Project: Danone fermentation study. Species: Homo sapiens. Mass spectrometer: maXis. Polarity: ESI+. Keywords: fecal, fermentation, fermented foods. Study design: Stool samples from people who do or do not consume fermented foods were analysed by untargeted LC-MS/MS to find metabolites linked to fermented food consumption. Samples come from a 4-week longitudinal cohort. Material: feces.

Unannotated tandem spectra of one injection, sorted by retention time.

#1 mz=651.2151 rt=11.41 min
M/Z, Relative
337.103, 100
338.106, 18
105.033, 16
149.062, 9
607.688, 6
339.117, 6
546.161, 6
613.141, 5
286.852, 5
527.736, 4
502.987, 4
586.070, 4
357.138, 4
546.701, 4

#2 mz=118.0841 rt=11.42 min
M/Z, Relative
118.086, 100
76.933, 27
94.015, 13
104.935, 11
114.030, 11
112.940, 8
94.940, 5

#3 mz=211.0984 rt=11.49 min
M/Z, Relative
149.060, 100
105.033, 46
188.927, 11
193.921, 10
150.060, 8
125.062, 7
189.122, 6
137.981, 5
187.960, 5
125.986, 5
196.126, 5
204.974, 5
171.907, 4
75.041, 4

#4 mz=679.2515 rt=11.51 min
M/Z, Relative
365.132, 100
337.102, 52
366.137, 21
338.104, 15
491.038, 13
608.325, 12
531.674, 11
365.020, 10
404.794, 10
611.704, 9
621.724, 9
544.710, 9
577.883, 9
498.094, 8

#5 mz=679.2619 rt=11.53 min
M/Z, Relative
365.136, 100
337.107, 40
338.112, 15
366.135, 13
367.142, 9
613.306, 8
365.086, 8
163.082, 8
638.847, 7
395.849, 6
610.366, 6
636.055, 6
605.326, 5
569.676, 5

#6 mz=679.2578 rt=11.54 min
M/Z, Relative
365.136, 100
337.108, 36
338.108, 11
656.311, 7
366.145, 7
496.251, 6
507.114, 6
624.627, 6
577.709, 6
600.076, 6
390.910, 6
419.749, 5
298.827, 5
366.049, 5

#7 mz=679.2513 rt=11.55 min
M/Z, Relative
365.135, 100
337.106, 46
366.139, 30
470.748, 11
591.326, 7
510.947, 7
520.200, 7
511.748, 6
571.904, 6
611.332, 6
632.680, 6
133.099, 6
607.806, 6
314.866, 6

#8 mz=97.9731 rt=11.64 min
M/Z, Relative
96.010, 100
87.004, 29
86.009, 14
95.011, 13
77.999, 8
97.970, 7
95.099, 6

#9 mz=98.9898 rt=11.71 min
M/Z, Relative
87.005, 100
96.007, 17
97.009, 15
90.947, 10

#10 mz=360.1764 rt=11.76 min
M/Z, Relative
163.075, 100
164.079, 18
105.032, 18
106.035, 8
301.093, 5
296.860, 5
316.361, 5
337.870, 4
295.946, 4
97.919, 4
149.061, 3
121.011, 3
295.882, 3
311.370, 3

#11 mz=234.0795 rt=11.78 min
M/Z, Relative
234.080, 100
211.944, 62
201.927, 55
225.070, 30
106.035, 25
188.926, 25
193.136, 22
105.046, 21
163.029, 21
210.935, 21
219.078, 20
215.021, 19
231.093, 14
209.977, 12

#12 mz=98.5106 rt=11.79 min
M/Z, Relative
87.003, 100
96.008, 91
74.936, 12
86.005, 11

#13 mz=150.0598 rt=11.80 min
M/Z, Relative
105.032, 100
150.062, 41
146.032, 14
77.038, 9
88.124, 9
128.018, 8
132.006, 6
97.055, 6
140.955, 6
95.048, 6
106.042, 5

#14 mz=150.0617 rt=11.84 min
M/Z, Relative
150.063, 100
105.032, 83
132.004, 19
89.060, 17
106.036, 15
99.001, 12
125.032, 9
133.089, 8
123.974, 7
98.982, 6
122.017, 6
127.968, 6
140.951, 6

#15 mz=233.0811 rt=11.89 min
M/Z, Relative
233.079, 100
215.023, 14
209.068, 9
229.904, 7
226.964, 6
210.067, 6
168.940, 5
182.995, 5
210.933, 5
155.974, 5
105.032, 5
136.076, 5
165.003, 5
165.076, 5

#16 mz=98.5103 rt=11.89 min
M/Z, Relative
87.003, 100
98.513, 49
87.500, 36
96.512, 26
90.945, 18

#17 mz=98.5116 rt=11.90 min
M/Z, Relative
96.009, 100
87.004, 79
92.938, 24
78.001, 20
88.004, 20
90.950, 20
80.977, 12

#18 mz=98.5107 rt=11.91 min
M/Z, Relative
87.005, 100
96.011, 26
90.945, 17
77.999, 15

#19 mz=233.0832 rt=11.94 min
M/Z, Relative
105.033, 100
197.015, 58
193.933, 52
201.114, 45
221.905, 37
211.938, 32
221.958, 32
215.132, 30
208.939, 28
209.066, 28
209.960, 28
215.018, 26
81.031, 24
164.102, 24

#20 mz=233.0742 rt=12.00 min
M/Z, Relative
233.076, 100
197.008, 11
229.950, 10
160.993, 9
209.939, 8
209.068, 7
161.984, 7
193.176, 7
186.009, 7
164.988, 7
212.970, 6
105.043, 6
163.075, 6
152.885, 5

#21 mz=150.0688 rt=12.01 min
M/Z, Relative
105.032, 100
116.966, 11
133.065, 10
133.091, 10
74.948, 8
126.973, 8
107.067, 8
113.966, 7
132.004, 7
144.984, 7
78.040, 6

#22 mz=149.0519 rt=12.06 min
M/Z, Relative
105.033, 100
88.952, 8
143.040, 6
99.000, 4
106.037, 4

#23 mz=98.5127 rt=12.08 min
M/Z, Relative
96.009, 100
87.005, 97
90.949, 12
80.971, 10

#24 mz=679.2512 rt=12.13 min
M/Z, Relative
365.136, 100
337.106, 58
366.141, 20
338.113, 13
367.143, 10
619.963, 5
592.821, 5
624.646, 4
434.864, 4
365.045, 4
648.881, 4
479.090, 4
366.077, 4
539.652, 4

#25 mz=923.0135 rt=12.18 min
M/Z, Relative
923.010, 100
789.992, 60
677.976, 35
565.960, 19
321.930, 14
453.947, 13
247.932, 11
250.911, 8
790.998, 7
678.972, 7
245.938, 6
433.943, 5
431.946, 5
454.934, 5

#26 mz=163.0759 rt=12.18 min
M/Z, Relative
163.077, 100
105.034, 49
145.066, 15
131.975, 9
136.932, 8
116.969, 7
117.969, 7
133.979, 6
122.963, 5
136.961, 4

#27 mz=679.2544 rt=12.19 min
M/Z, Relative
365.134, 100
337.107, 40
366.138, 12
245.824, 6
338.060, 6
367.142, 5
621.962, 5
434.779, 4
635.643, 4
544.913, 4
318.091, 4
602.757, 4
338.106, 3
367.105, 3

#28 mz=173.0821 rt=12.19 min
M/Z, Relative
150.011, 100
113.966, 62
127.968, 51
150.937, 51
132.000, 49
156.065, 49
148.977, 45
85.943, 38

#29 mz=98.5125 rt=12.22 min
M/Z, Relative
87.006, 100
96.009, 57
88.005, 26
86.007, 17

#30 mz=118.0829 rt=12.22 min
M/Z, Relative
118.086, 100
103.019, 6
76.926, 5
